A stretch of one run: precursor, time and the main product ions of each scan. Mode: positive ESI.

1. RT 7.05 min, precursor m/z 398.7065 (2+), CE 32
70.0652 / 100
86.0965 / 32
87.0550 / 10
110.0709 / 10
115.0867 / 28
155.1169 / 17
390.1926 / 19
398.7073 / 19
500.2496 / 9
614.2786 / 9

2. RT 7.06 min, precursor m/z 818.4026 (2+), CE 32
187.1444 / 9
197.1297 / 7
326.1707 / 21
411.2598 / 10
499.2632 / 8
599.2793 / 46
599.7760 / 21
818.3981 / 100
1197.5570 / 47
1198.5303 / 25

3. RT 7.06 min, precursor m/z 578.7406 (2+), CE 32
84.0445 / 26
84.0811 / 12
86.0966 / 25
110.0715 / 100
120.0807 / 12
136.0756 / 40
209.1397 / 12
237.1253 / 24
268.1020 / 12
578.7441 / 16

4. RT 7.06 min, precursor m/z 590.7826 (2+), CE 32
84.0446 / 31
86.0966 / 30
110.0716 / 72
156.0771 / 42
212.1402 / 57
240.1345 / 43
568.7885 / 100
569.2921 / 43
798.3706 / 25
897.4403 / 41

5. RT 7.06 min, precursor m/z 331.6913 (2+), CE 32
70.0651 / 32
72.0813 / 19
84.0810 / 15
110.0714 / 18
120.0811 / 100
129.1028 / 27
237.1357 / 14
313.6791 / 13
350.2291 / 35
423.7641 / 16

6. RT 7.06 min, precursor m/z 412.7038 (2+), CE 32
70.0653 / 100
87.0551 / 13
183.1495 / 9
301.1427 / 14
339.1418 / 7
390.1953 / 6
395.6787 / 6
398.7088 / 9
500.2242 / 11
614.2659 / 16

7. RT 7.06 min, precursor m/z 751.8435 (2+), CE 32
110.0715 / 8
129.1024 / 4
679.3049 / 5
687.8167 / 5
729.3428 / 4
729.8330 / 5
742.8573 / 4
743.3298 / 11
743.8063 / 4
751.8476 / 100

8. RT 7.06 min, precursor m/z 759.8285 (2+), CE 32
106.0501 / 88
129.1021 / 69
175.0716 / 63
193.0822 / 100
462.2971 / 70
686.3120 / 55
759.8365 / 62
1000.4742 / 61
1000.9799 / 54
1001.4803 / 47

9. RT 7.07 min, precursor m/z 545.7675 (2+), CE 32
120.0812 / 100
249.1221 / 13
267.1343 / 30
398.7079 / 45
399.2051 / 14
412.7031 / 13
500.2286 / 11
614.2634 / 40
796.3984 / 13
824.4028 / 39

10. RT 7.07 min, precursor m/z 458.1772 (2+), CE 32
86.0966 / 27
88.0395 / 10
110.0714 / 40
141.1020 / 9
156.1039 / 13
183.1136 / 7
201.1236 / 100
202.1269 / 9
253.0951 / 12
687.2389 / 17

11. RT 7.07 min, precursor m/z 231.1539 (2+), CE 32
84.9598 / 22
183.9114 / 17
198.9843 / 17
199.0213 / 19
199.1452 / 15
200.1543 / 22
203.0163 / 17
214.1694 / 38
217.0346 / 44
223.1744 / 100

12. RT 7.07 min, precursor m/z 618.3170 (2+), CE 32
86.0965 / 36
129.1024 / 27
136.0759 / 22
217.0820 / 49
226.1202 / 13
245.0769 / 100
358.1610 / 57
471.2457 / 20
666.3212 / 24
765.3892 / 19

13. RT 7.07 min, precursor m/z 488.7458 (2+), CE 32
70.0653 / 70
86.0965 / 15
120.0652 / 16
120.0814 / 100
267.1344 / 24
341.6850 / 38
386.1791 / 18
500.2216 / 51
682.3596 / 17
710.3601 / 37

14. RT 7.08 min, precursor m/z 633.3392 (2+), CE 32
101.0709 / 9
102.0557 / 4
110.0716 / 11
129.1024 / 10
130.0499 / 5
185.1651 / 13
213.1595 / 5
633.3406 / 100
925.4661 / 7
1053.5128 / 5

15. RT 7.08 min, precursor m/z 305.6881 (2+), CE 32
84.0444 / 100
130.0499 / 50
218.8682 / 23
256.1605 / 17
265.1668 / 24
288.1705 / 48
296.6768 / 26
400.2896 / 21
463.3150 / 21
481.3251 / 57

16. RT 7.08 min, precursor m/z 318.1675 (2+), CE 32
81.7276 / 57
110.0707 / 100
131.1823 / 44
145.0696 / 48
152.5211 / 60
156.0758 / 82
249.0946 / 89
267.1102 / 78
285.1168 / 61
302.7782 / 65

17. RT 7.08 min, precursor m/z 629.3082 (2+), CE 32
147.0765 / 5
181.0610 / 7
217.0820 / 21
245.0768 / 32
358.1612 / 12
620.7937 / 5
629.3085 / 100
688.3035 / 8
787.3718 / 13
900.4569 / 11

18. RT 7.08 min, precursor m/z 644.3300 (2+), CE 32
110.0714 / 42
129.1018 / 26
130.0496 / 34
147.0764 / 30
201.1241 / 50
572.2435 / 31
580.2825 / 24
584.7573 / 13
593.7634 / 100
644.3311 / 87

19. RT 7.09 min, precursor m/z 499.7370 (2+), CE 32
70.0652 / 9
72.0809 / 6
110.0714 / 6
120.0815 / 7
201.1243 / 5
386.1785 / 7
449.2162 / 13
472.2305 / 6
491.2247 / 6
499.7378 / 100

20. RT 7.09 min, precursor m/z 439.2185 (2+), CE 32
72.0812 / 42
74.0602 / 35
84.0444 / 50
84.0809 / 45
86.0970 / 46
88.0394 / 73
110.0724 / 100
133.0607 / 33
412.6932 / 45
430.2224 / 42

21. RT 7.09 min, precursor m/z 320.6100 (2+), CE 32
84.0445 / 18
86.0964 / 58
290.0469 / 10
298.5988 / 18
299.0991 / 10
308.0574 / 10
311.6031 / 21
320.6081 / 100
354.0599 / 15
483.1082 / 8

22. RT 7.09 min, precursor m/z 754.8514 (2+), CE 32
110.0712 / 59
129.1026 / 39
136.0757 / 40
223.1084 / 100
251.1035 / 57
350.1721 / 21
837.4374 / 55
901.4586 / 36
958.0052 / 60
1007.5771 / 50

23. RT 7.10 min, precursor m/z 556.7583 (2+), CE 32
84.0443 / 39
84.0809 / 45
86.0965 / 38
101.0711 / 12
110.0714 / 100
120.0816 / 13
129.1019 / 31
136.0762 / 25
506.2400 / 11
549.9337 / 11

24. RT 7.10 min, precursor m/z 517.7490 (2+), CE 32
115.0502 / 42
157.0611 / 47
188.0705 / 74
202.0823 / 100
205.0970 / 46
508.7442 / 55
509.2401 / 57
603.3262 / 74
732.3672 / 46
833.4150 / 65

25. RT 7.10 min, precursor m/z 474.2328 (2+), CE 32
87.0554 / 79
171.0765 / 62
188.0708 / 100
188.1043 / 80
205.0972 / 64
216.0978 / 66
465.2283 / 93
465.7228 / 83
603.3254 / 90
732.3679 / 99

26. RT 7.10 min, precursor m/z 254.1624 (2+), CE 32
72.0809 / 9
81.0700 / 100
99.0805 / 69
114.1027 / 93
161.1202 / 7
196.1207 / 9
236.1516 / 9
288.1959 / 41
289.1996 / 7
347.2426 / 33

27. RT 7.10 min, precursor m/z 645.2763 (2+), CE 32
110.0714 / 35
129.1022 / 27
147.0766 / 18
245.0775 / 26
572.2430 / 41
572.7463 / 19
593.7640 / 100
594.2610 / 56
636.7676 / 24
645.2771 / 76

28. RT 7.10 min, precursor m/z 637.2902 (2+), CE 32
101.0707 / 21
102.0552 / 16
110.0715 / 61
129.1017 / 12
130.0498 / 92
147.0766 / 82
202.0824 / 10
462.2971 / 10
628.7796 / 12
637.2921 / 100

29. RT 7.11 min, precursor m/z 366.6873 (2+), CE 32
84.0445 / 28
86.0965 / 33
130.0653 / 33
146.0602 / 21
159.0918 / 70
188.0705 / 100
205.0972 / 31
334.6790 / 30
397.1824 / 50
510.2673 / 28

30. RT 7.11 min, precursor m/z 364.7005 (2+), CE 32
84.0444 / 100
86.0965 / 58
101.0707 / 30
132.1020 / 33
197.1282 / 54
226.1184 / 17
243.1354 / 15
254.1487 / 29
323.1695 / 18
341.1791 / 22

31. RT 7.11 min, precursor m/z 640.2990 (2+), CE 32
101.0708 / 6
110.0715 / 39
129.1027 / 9
136.0757 / 13
147.0766 / 6
201.1238 / 7
630.3011 / 13
630.7859 / 10
631.7775 / 7
640.3005 / 100

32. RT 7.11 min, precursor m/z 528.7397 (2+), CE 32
84.0443 / 4
86.0967 / 7
110.0713 / 7
112.0868 / 5
379.1541 / 5
415.1929 / 14
435.6981 / 14
436.2017 / 5
500.2832 / 5
528.7408 / 100

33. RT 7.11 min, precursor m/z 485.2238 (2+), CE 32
86.0965 / 7
110.0718 / 8
129.1019 / 4
156.0772 / 5
201.1236 / 11
335.6410 / 5
392.1842 / 16
392.6868 / 4
485.2238 / 100
565.6586 / 10

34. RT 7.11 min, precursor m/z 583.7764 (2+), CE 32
84.0809 / 40
86.0964 / 100
110.0715 / 68
129.1022 / 39
136.0756 / 34
186.1241 / 64
755.8709 / 40
756.3574 / 31
768.4052 / 46
768.9019 / 38

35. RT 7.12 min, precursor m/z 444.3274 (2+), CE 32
81.0702 / 51
84.0807 / 46
110.0717 / 55
112.1125 / 65
130.0657 / 77
159.0930 / 77
188.0703 / 93
422.1580 / 100
435.3193 / 55
537.4318 / 53

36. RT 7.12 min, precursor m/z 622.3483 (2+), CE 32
86.0966 / 100
101.0709 / 43
110.0716 / 89
120.0809 / 33
126.0550 / 17
129.1023 / 52
136.0755 / 24
185.1654 / 32
201.1236 / 35
274.0919 / 17

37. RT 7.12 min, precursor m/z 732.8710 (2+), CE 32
112.0870 / 62
115.0868 / 62
195.0767 / 47
241.0818 / 98
251.1138 / 47
380.1561 / 81
415.1928 / 100
546.2888 / 70
603.3254 / 88
714.3569 / 59

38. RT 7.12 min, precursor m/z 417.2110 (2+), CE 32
74.0601 / 97
84.0445 / 47
140.0702 / 37
168.0656 / 23
185.0918 / 22
188.0705 / 50
203.1028 / 100
205.0971 / 27
231.0975 / 46
603.3259 / 83

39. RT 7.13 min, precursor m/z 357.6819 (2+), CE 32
70.0653 / 21
86.0965 / 26
130.0655 / 31
159.0919 / 64
188.0707 / 100
205.0971 / 24
334.6794 / 26
397.1832 / 54
482.2721 / 25
510.2681 / 24

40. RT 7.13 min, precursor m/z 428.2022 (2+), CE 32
70.0651 / 7
84.0445 / 15
102.0549 / 7
130.0490 / 8
203.1029 / 9
231.0984 / 7
335.1644 / 7
428.2014 / 100
833.4159 / 19
834.4177 / 6

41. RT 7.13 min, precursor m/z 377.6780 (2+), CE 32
70.0653 / 30
84.0442 / 29
86.0965 / 44
112.0872 / 23
130.0657 / 22
188.0711 / 24
334.6254 / 35
377.6784 / 100
732.3719 / 62
733.3719 / 24

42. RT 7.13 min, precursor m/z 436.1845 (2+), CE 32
130.0654 / 26
159.0920 / 42
188.0704 / 11
290.1387 / 7
312.1327 / 13
321.1333 / 31
405.1689 / 9
405.6607 / 10
414.1718 / 100
414.6721 / 34

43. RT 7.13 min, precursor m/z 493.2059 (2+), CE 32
86.0964 / 13
159.0917 / 18
291.5931 / 15
339.0584 / 12
378.1532 / 25
462.6759 / 11
471.1944 / 48
471.6919 / 24
484.1991 / 11
493.2019 / 100

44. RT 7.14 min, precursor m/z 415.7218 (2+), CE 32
70.0652 / 43
72.0805 / 11
84.0442 / 24
84.0808 / 25
86.0964 / 100
112.0870 / 12
120.0811 / 9
129.1024 / 69
132.1018 / 10
270.1074 / 10

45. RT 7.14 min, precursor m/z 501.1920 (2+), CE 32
84.0807 / 21
86.0966 / 54
88.0396 / 21
110.0716 / 63
129.1021 / 24
143.0730 / 23
201.1238 / 100
591.0071 / 20
591.3333 / 31
591.6704 / 29

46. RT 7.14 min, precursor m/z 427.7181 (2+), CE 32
70.0651 / 31
84.0444 / 53
102.0546 / 27
130.0491 / 29
203.1030 / 50
231.0980 / 34
335.1631 / 24
406.1856 / 36
603.3323 / 26
833.4157 / 100

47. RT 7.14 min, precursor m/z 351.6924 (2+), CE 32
84.0444 / 18
86.0964 / 100
87.0553 / 6
101.0710 / 9
115.0503 / 8
132.1020 / 43
198.0875 / 7
201.0983 / 6
216.0979 / 6
312.1299 / 7

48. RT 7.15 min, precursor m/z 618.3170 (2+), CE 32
86.0965 / 56
110.0716 / 30
129.1021 / 40
136.0759 / 35
217.0818 / 43
245.0766 / 100
358.1607 / 58
471.2486 / 20
666.3188 / 33
765.3955 / 25

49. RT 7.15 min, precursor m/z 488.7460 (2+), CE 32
70.0652 / 100
84.0442 / 28
84.0809 / 20
86.0966 / 31
110.0715 / 39
112.0873 / 35
120.0812 / 48
129.1032 / 21
136.0758 / 22
372.1802 / 24

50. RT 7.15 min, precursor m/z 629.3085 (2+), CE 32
101.0712 / 42
110.0715 / 100
129.1022 / 50
130.0501 / 37
136.0757 / 85
147.0770 / 35
516.2402 / 95
601.3326 / 53
714.0260 / 42
751.0447 / 34

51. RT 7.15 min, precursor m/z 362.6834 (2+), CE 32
86.0965 / 100
87.0553 / 21
115.0501 / 16
132.1018 / 44
283.1385 / 28
452.1862 / 20
480.1809 / 26
565.2700 / 23
593.2652 / 19
610.3146 / 14

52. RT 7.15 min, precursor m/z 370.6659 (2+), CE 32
86.0964 / 45
234.5791 / 34
235.0751 / 14
248.5766 / 26
249.0736 / 8
257.5819 / 28
291.1220 / 16
314.1237 / 91
314.6258 / 22
370.6660 / 100

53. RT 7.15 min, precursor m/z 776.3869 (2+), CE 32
110.0716 / 41
129.1024 / 87
136.0760 / 69
243.1454 / 41
244.0917 / 54
389.2099 / 43
503.2563 / 46
666.3222 / 100
765.3876 / 58
878.4749 / 43

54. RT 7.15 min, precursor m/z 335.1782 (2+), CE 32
86.0965 / 21
110.0715 / 46
136.0759 / 100
156.0768 / 73
159.0920 / 25
301.1288 / 19
315.1952 / 28
317.1687 / 29
319.1400 / 35
470.2650 / 21

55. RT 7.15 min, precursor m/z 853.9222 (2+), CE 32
129.1025 / 10
308.1590 / 8
326.1710 / 20
421.2451 / 9
570.2963 / 9
634.7973 / 43
635.2953 / 20
853.9103 / 100
1268.5638 / 41
1269.5703 / 19

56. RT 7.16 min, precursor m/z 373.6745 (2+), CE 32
84.0446 / 16
86.0965 / 97
132.1021 / 100
196.1446 / 71
197.1278 / 60
214.1551 / 40
224.1392 / 32
242.1504 / 24
355.2337 / 64
373.6738 / 17

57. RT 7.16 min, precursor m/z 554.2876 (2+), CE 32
84.0808 / 38
86.0965 / 70
110.0714 / 24
129.1025 / 74
136.0760 / 26
217.0819 / 43
245.0766 / 74
358.1619 / 38
536.3409 / 100
554.2800 / 23

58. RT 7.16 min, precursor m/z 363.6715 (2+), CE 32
86.0965 / 100
87.0555 / 20
87.1005 / 15
115.0504 / 21
132.1020 / 42
275.1251 / 12
283.6411 / 17
481.1894 / 13
566.2732 / 15
594.2656 / 11

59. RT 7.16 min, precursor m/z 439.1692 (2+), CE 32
70.0653 / 48
72.0808 / 100
81.0700 / 28
84.0807 / 58
86.0961 / 28
88.0397 / 32
110.0722 / 67
129.1025 / 29
130.0657 / 46
435.8999 / 31

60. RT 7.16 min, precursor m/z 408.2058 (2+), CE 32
70.0658 / 27
74.0602 / 87
84.0445 / 100
86.0969 / 44
110.0721 / 49
159.0910 / 43
188.0719 / 51
374.6296 / 34
401.5167 / 30
660.1727 / 26

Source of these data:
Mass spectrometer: Thermo Q Exactive HF-X Orbitrap
Preparation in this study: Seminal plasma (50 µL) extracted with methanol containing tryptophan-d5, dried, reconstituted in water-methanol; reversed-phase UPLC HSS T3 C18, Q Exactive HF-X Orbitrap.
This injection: run type: pooled QC; material: Seminal plasma; chromatography: Reversed phase; Acquity UPLC HSS T3 C18 (100 x 2.1mm, 1.8um)
Project: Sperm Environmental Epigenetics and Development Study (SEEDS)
